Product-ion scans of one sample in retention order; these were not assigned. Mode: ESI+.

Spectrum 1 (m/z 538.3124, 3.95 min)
89.063 -- 3
133.090 -- 6
134.092 -- 1
144.081 -- 3
149.062 -- 1
166.097 -- 4
177.116 -- 6
233.085 -- 2
277.109 -- 2
285.079 -- 1
325.135 -- 2
337.114 -- 4
338.122 -- 1
513.282 -- 1
535.303 -- 13
535.809 -- 7
536.306 -- 3
538.312 -- 100

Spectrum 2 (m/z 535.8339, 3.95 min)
89.063 -- 77
124.087 -- 18
133.091 -- 100
144.080 -- 74
166.093 -- 31
177.117 -- 67
215.028 -- 20
221.143 -- 22
233.084 -- 28
262.132 -- 26
277.107 -- 32
325.133 -- 63
327.132 -- 19
337.114 -- 70
338.122 -- 18
347.181 -- 18
533.310 -- 57
534.303 -- 28

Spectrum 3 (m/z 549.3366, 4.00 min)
133.090 -- 5
233.086 -- 13
337.115 -- 100
338.120 -- 18

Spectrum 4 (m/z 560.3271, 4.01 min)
89.063 -- 6
124.085 -- 3
133.090 -- 18
134.093 -- 3
149.065 -- 4
166.096 -- 3
177.115 -- 9
233.086 -- 5
247.095 -- 4
249.155 -- 5
261.105 -- 3
337.115 -- 32
338.121 -- 5
349.204 -- 3
351.191 -- 3
557.313 -- 8
557.823 -- 5
560.328 -- 100

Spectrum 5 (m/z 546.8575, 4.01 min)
233.087 -- 13
337.115 -- 100
338.119 -- 19

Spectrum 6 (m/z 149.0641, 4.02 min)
77.043 -- 22
95.053 -- 32
105.038 -- 100
106.042 -- 9
149.063 -- 22

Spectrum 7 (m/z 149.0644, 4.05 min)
77.042 -- 20
95.052 -- 37
96.058 -- 5
105.039 -- 100
106.041 -- 8
149.063 -- 24

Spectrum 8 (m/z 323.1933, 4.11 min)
105.036 -- 7
145.069 -- 5
147.087 -- 8
159.125 -- 5
167.078 -- 5
197.018 -- 9
215.033 -- 6
249.153 -- 18
305.171 -- 5
321.145 -- 15
321.177 -- 16
323.193 -- 100

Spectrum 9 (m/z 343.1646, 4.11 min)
105.037 -- 61
106.040 -- 8
137.063 -- 6
149.066 -- 5
163.081 -- 100
164.084 -- 11
177.095 -- 9
181.058 -- 5

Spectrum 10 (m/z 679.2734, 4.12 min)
337.115 -- 54
338.119 -- 12
365.149 -- 100
365.204 -- 5
366.150 -- 23

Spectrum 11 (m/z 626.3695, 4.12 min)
89.064 -- 7
133.091 -- 10
177.118 -- 7
541.026 -- 12
623.052 -- 100
624.054 -- 26
626.370 -- 34

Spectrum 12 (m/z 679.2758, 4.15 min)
337.116 -- 57
338.121 -- 14
365.148 -- 100
365.205 -- 6
366.151 -- 27
367.152 -- 5

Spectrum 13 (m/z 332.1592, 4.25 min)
105.038 -- 19
149.064 -- 100
150.067 -- 8

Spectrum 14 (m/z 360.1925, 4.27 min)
105.036 -- 66
106.041 -- 12
163.079 -- 100
164.083 -- 5
209.120 -- 5
215.024 -- 6

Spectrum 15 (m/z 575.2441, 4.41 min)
261.117 -- 28
262.120 -- 4
337.115 -- 100
338.119 -- 19
365.146 -- 5

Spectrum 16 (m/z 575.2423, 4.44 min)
261.117 -- 31
262.120 -- 4
337.115 -- 100
338.118 -- 21
365.148 -- 6

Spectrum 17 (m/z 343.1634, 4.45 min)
95.053 -- 7
99.084 -- 6
105.037 -- 100
106.039 -- 8
109.067 -- 6
119.088 -- 4
149.100 -- 7
163.080 -- 98
164.082 -- 13
215.029 -- 5
291.122 -- 6

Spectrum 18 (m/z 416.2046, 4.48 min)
99.047 -- 5
105.037 -- 15
145.054 -- 8
149.064 -- 100
150.071 -- 6
193.093 -- 5
209.078 -- 5
233.091 -- 5
261.121 -- 4
269.116 -- 5
413.227 -- 4

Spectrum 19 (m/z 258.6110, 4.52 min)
95.052 -- 5
105.037 -- 100
106.041 -- 10
160.996 -- 8
163.080 -- 38
164.083 -- 5
179.007 -- 23
197.018 -- 38
215.029 -- 54
216.033 -- 5
233.039 -- 4

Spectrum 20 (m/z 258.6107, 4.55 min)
95.054 -- 6
105.037 -- 100
106.041 -- 9
160.995 -- 4
163.080 -- 41
164.085 -- 4
179.007 -- 17
197.018 -- 30
215.029 -- 44
216.034 -- 4

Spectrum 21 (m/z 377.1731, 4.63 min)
105.037 -- 23
145.075 -- 6
160.996 -- 8
179.006 -- 17
191.065 -- 10
197.018 -- 32
197.090 -- 21
206.093 -- 7
209.075 -- 9
215.029 -- 58
255.061 -- 6
258.109 -- 100
259.112 -- 6
277.080 -- 6
295.095 -- 38
296.097 -- 8
313.106 -- 24
314.108 -- 6

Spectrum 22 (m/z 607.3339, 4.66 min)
261.116 -- 7
269.117 -- 5
287.126 -- 8
351.194 -- 9
365.149 -- 9
366.149 -- 14
367.152 -- 6
369.205 -- 35
370.210 -- 8
387.218 -- 100
388.219 -- 18
607.331 -- 7

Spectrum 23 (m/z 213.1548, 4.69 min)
77.042 -- 8
81.074 -- 8
93.074 -- 16
95.053 -- 14
105.009 -- 5
105.038 -- 100
105.073 -- 5
106.038 -- 4
107.089 -- 9
131.089 -- 9
133.099 -- 5
149.065 -- 42
149.140 -- 6
150.067 -- 13

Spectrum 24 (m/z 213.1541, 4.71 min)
77.041 -- 7
95.051 -- 10
105.037 -- 100
105.071 -- 6
106.038 -- 5
149.065 -- 51

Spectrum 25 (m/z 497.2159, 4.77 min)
117.073 -- 5
175.115 -- 5
259.101 -- 100
260.104 -- 18
261.117 -- 95
262.119 -- 10
317.142 -- 5
377.168 -- 13
437.190 -- 17
438.192 -- 6
497.213 -- 18

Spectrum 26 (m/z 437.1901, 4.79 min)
125.101 -- 5
131.090 -- 4
175.116 -- 10
189.116 -- 5
227.134 -- 7
228.138 -- 6
235.140 -- 22
245.146 -- 8
246.150 -- 6
317.146 -- 5
377.170 -- 18
435.174 -- 100
435.251 -- 13
435.282 -- 18
437.185 -- 10

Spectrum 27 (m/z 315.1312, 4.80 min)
105.036 -- 33
149.064 -- 100
150.068 -- 10

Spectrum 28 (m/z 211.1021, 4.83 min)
95.054 -- 6
105.037 -- 100
106.041 -- 11
149.064 -- 40

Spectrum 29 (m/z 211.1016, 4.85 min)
77.042 -- 7
95.053 -- 12
105.036 -- 100
106.041 -- 8
149.064 -- 52
150.067 -- 8
152.067 -- 8

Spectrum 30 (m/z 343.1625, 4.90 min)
95.051 -- 7
105.037 -- 96
105.073 -- 7
106.042 -- 6
163.079 -- 100
164.083 -- 13
215.026 -- 8
245.084 -- 5
263.088 -- 5
341.193 -- 4
341.241 -- 5

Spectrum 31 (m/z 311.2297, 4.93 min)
105.036 -- 29
107.088 -- 6
109.104 -- 16
123.081 -- 5
125.062 -- 6
125.099 -- 6
131.085 -- 9
139.115 -- 7
147.118 -- 6
149.063 -- 100
161.101 -- 6
195.147 -- 6
197.017 -- 8
215.027 -- 10
235.094 -- 10
275.207 -- 6
293.217 -- 7
309.210 -- 6

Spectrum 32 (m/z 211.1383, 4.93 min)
77.041 -- 7
95.053 -- 13
105.037 -- 100
106.042 -- 8
149.063 -- 48
150.067 -- 5
152.064 -- 5

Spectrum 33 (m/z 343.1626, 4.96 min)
105.036 -- 100
106.039 -- 7
123.084 -- 6
131.091 -- 6
149.071 -- 8
153.096 -- 5
163.079 -- 96
164.084 -- 10
175.115 -- 7
179.076 -- 6
193.130 -- 5
211.138 -- 6
245.072 -- 4
285.112 -- 5
293.215 -- 7

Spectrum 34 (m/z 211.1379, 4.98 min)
95.052 -- 13
105.037 -- 100
105.073 -- 4
149.064 -- 40
150.064 -- 6

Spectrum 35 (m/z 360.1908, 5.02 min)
105.036 -- 100
149.063 -- 61
163.079 -- 90
164.085 -- 14
193.049 -- 12

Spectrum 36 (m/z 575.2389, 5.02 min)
201.132 -- 6
261.116 -- 44
262.120 -- 10
337.113 -- 100
338.115 -- 21
365.145 -- 18

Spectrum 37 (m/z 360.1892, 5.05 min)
105.036 -- 83
106.040 -- 9
149.027 -- 8
149.062 -- 18
163.080 -- 100
164.071 -- 8

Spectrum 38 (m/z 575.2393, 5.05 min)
201.132 -- 5
261.116 -- 58
262.121 -- 8
337.112 -- 100
338.117 -- 20
365.144 -- 18
366.148 -- 5

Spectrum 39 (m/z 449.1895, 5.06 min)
105.035 -- 2
125.100 -- 2
191.114 -- 2
203.125 -- 3
229.075 -- 4
233.077 -- 3
245.145 -- 3
259.161 -- 2
333.102 -- 13
334.110 -- 4
447.243 -- 8
447.289 -- 4
449.190 -- 100

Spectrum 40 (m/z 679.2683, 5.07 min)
337.111 -- 58
338.118 -- 11
351.224 -- 8
365.144 -- 100
366.148 -- 21
367.150 -- 4

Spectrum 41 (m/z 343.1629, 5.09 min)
105.036 -- 75
106.039 -- 9
107.085 -- 5
133.107 -- 6
149.063 -- 8
163.080 -- 100
164.080 -- 11
165.090 -- 5
285.077 -- 5

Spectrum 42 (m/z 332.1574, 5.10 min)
105.036 -- 20
121.031 -- 22
149.063 -- 100
150.066 -- 9
165.059 -- 22

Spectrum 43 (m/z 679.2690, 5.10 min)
337.112 -- 43
338.115 -- 14
353.107 -- 100
353.237 -- 5
354.110 -- 11
365.145 -- 76
366.146 -- 24

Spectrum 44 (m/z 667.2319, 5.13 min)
337.113 -- 52
338.115 -- 11
353.107 -- 100
354.112 -- 19

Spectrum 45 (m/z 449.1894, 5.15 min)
105.035 -- 14
121.104 -- 7
125.100 -- 5
149.027 -- 23
149.063 -- 65
150.065 -- 13
203.135 -- 6
229.072 -- 20
245.148 -- 5
247.096 -- 5
327.148 -- 16
328.154 -- 6
333.104 -- 8
337.031 -- 11
393.101 -- 7
447.256 -- 9
447.276 -- 10
449.189 -- 100

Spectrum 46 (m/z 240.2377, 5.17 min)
77.042 -- 4
95.054 -- 9
105.036 -- 100
106.040 -- 11
163.078 -- 22
164.084 -- 6
183.178 -- 4
240.237 -- 55

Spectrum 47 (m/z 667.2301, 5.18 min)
337.112 -- 53
338.113 -- 12
351.224 -- 5
353.108 -- 100
353.236 -- 5
354.111 -- 18
609.257 -- 4
622.038 -- 5

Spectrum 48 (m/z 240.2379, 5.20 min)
95.052 -- 4
105.037 -- 100
106.040 -- 7
123.050 -- 4
163.079 -- 25
164.084 -- 5
183.179 -- 5
240.236 -- 21

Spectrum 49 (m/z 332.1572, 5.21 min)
105.036 -- 21
121.031 -- 22
122.034 -- 4
149.063 -- 100
150.066 -- 14
165.058 -- 41
166.059 -- 5

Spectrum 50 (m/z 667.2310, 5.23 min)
227.147 -- 6
335.189 -- 7
335.224 -- 5
337.112 -- 89
338.116 -- 21
353.107 -- 100
354.111 -- 22
549.240 -- 8
609.266 -- 15

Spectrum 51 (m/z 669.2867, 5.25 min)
169.104 -- 7
227.148 -- 20
287.170 -- 6
337.111 -- 78
337.209 -- 6
338.116 -- 19
353.107 -- 82
354.110 -- 12
369.172 -- 5
429.196 -- 15
489.216 -- 17
549.245 -- 27
550.245 -- 14
609.265 -- 56
610.268 -- 21
611.277 -- 5
622.037 -- 5
669.287 -- 100

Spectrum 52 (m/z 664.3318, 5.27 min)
141.072 -- 8
169.104 -- 39
185.137 -- 12
209.136 -- 10
227.147 -- 51
228.146 -- 9
245.159 -- 11
287.170 -- 20
337.113 -- 100
338.115 -- 10
347.191 -- 7
353.107 -- 93
353.199 -- 12
354.111 -- 12
429.182 -- 8
489.219 -- 11
549.243 -- 33
609.261 -- 46

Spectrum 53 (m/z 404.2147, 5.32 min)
83.053 -- 5
93.072 -- 18
99.047 -- 4
105.072 -- 100
106.076 -- 6
111.047 -- 9
119.051 -- 6
121.067 -- 98
122.072 -- 9
129.058 -- 13
147.069 -- 5

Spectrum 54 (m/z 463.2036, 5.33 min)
93.072 -- 1
143.003 -- 1
149.063 -- 2
215.027 -- 1
233.083 -- 3
261.113 -- 2
347.118 -- 18
348.121 -- 4
461.189 -- 2
461.258 -- 2
461.294 -- 2
463.203 -- 100

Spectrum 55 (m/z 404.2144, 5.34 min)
91.056 -- 6
93.073 -- 13
105.072 -- 100
106.076 -- 11
111.046 -- 5
119.051 -- 5
121.067 -- 83
122.070 -- 6
129.059 -- 15
147.070 -- 9
149.062 -- 5
215.028 -- 8

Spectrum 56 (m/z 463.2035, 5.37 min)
105.036 -- 2
161.015 -- 2
227.133 -- 2
233.083 -- 4
243.089 -- 7
244.092 -- 1
255.161 -- 1
261.114 -- 2
341.162 -- 2
347.118 -- 14
348.123 -- 2
461.218 -- 2
461.261 -- 3
463.203 -- 100

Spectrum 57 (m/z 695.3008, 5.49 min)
253.162 -- 22
254.168 -- 6
337.111 -- 11
351.220 -- 15
371.217 -- 13
379.214 -- 6
381.196 -- 6
383.158 -- 7
383.210 -- 9
385.196 -- 6
395.191 -- 6
455.215 -- 6
515.230 -- 6
575.257 -- 20
576.254 -- 6
635.279 -- 39
636.283 -- 14
695.300 -- 100

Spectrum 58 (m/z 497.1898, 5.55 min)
129.054 -- 4
163.078 -- 4
167.113 -- 4
215.029 -- 3
233.079 -- 5
261.065 -- 4
261.115 -- 40
262.113 -- 4
277.074 -- 6
285.051 -- 3
381.103 -- 4
495.199 -- 4
495.303 -- 5
497.186 -- 100

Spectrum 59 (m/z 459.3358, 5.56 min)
149.057 -- 5
163.078 -- 4
233.083 -- 3
247.088 -- 5
457.265 -- 4
457.322 -- 11
459.337 -- 100

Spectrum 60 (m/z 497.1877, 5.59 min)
95.087 -- 2
149.063 -- 3
215.022 -- 2
233.083 -- 7
247.092 -- 3
261.113 -- 24
262.116 -- 3
277.070 -- 4
381.100 -- 10
382.107 -- 4
494.293 -- 3
495.307 -- 3
497.186 -- 100

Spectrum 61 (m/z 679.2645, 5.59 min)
337.111 -- 48
338.113 -- 12
365.142 -- 100
366.146 -- 24
367.153 -- 5

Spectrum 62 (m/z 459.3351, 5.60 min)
137.099 -- 4
159.122 -- 4
229.084 -- 4
233.081 -- 5
385.219 -- 5
457.322 -- 12
459.336 -- 100

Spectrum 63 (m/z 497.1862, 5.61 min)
105.037 -- 1
109.101 -- 1
149.061 -- 2
157.086 -- 2
177.116 -- 1
227.129 -- 1
233.081 -- 9
261.114 -- 22
262.115 -- 2
277.078 -- 2
285.071 -- 3
305.099 -- 2
381.102 -- 7
382.107 -- 2
495.273 -- 2
497.187 -- 100

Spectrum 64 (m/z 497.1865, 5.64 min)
95.088 -- 1
149.064 -- 1
151.071 -- 1
157.087 -- 2
233.082 -- 17
234.084 -- 1
261.115 -- 6
283.197 -- 1
305.087 -- 1
375.147 -- 1
381.101 -- 19
382.104 -- 4
495.300 -- 1
497.186 -- 100

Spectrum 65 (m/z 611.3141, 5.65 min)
117.072 -- 6
217.054 -- 11
218.054 -- 5
227.133 -- 6
261.112 -- 12
262.119 -- 10
263.129 -- 5
267.159 -- 7
337.109 -- 12
365.138 -- 12
369.100 -- 6
370.109 -- 6
423.208 -- 24
424.222 -- 6
437.220 -- 11
553.270 -- 5
609.336 -- 7
611.313 -- 100

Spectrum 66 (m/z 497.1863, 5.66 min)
149.062 -- 1
233.081 -- 28
234.086 -- 3
261.113 -- 5
277.075 -- 2
381.101 -- 29
382.103 -- 8
383.106 -- 1
497.186 -- 100

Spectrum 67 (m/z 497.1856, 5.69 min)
129.054 -- 4
163.077 -- 1
233.082 -- 18
234.086 -- 2
261.115 -- 8
262.116 -- 1
277.071 -- 15
278.076 -- 3
305.105 -- 1
375.143 -- 3
376.151 -- 1
381.100 -- 18
382.104 -- 6
409.139 -- 1
495.297 -- 1
497.185 -- 100

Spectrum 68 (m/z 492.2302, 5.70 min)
105.034 -- 24
123.118 -- 12
129.057 -- 20
149.025 -- 40
149.062 -- 100
150.065 -- 20
163.076 -- 47
233.081 -- 66
261.116 -- 14
277.072 -- 48
334.101 -- 12
375.155 -- 14
381.101 -- 41
489.268 -- 24

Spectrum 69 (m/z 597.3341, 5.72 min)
125.100 -- 6
149.062 -- 3
163.075 -- 2
171.101 -- 2
189.113 -- 4
211.099 -- 6
227.131 -- 7
337.111 -- 4
351.183 -- 2
387.244 -- 6
389.049 -- 2
407.054 -- 4
409.224 -- 21
410.228 -- 4
437.225 -- 7
594.359 -- 2
595.352 -- 24
597.333 -- 100

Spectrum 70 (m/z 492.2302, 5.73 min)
105.035 -- 51
109.099 -- 13
129.056 -- 18
149.027 -- 40
149.062 -- 70
163.078 -- 100
164.086 -- 14
215.030 -- 13
233.083 -- 40
237.116 -- 17
261.113 -- 14
277.073 -- 51
295.116 -- 16
334.107 -- 16
337.113 -- 13
375.145 -- 28
381.097 -- 27
489.312 -- 13

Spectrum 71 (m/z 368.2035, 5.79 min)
152.995 -- 31
180.991 -- 29
199.003 -- 5
268.269 -- 100
366.143 -- 9

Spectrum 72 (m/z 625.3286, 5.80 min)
437.221 -- 6
477.996 -- 4
540.012 -- 12
558.024 -- 5
622.037 -- 100
623.039 -- 25
625.328 -- 25

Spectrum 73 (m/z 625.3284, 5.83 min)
540.013 -- 10
558.024 -- 4
622.036 -- 100
623.039 -- 26
625.327 -- 11

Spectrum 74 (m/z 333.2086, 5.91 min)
105.035 -- 37
149.061 -- 100
150.063 -- 15
215.026 -- 8
333.209 -- 4

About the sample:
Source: Homo sapiens
MS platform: maXis
Preparation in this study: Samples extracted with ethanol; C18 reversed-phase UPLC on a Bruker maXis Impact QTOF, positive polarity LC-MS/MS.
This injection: method: C18 RP-UPLC maXis Impact positive mode; material: skin swab; clinical group: healthy late preterm infant
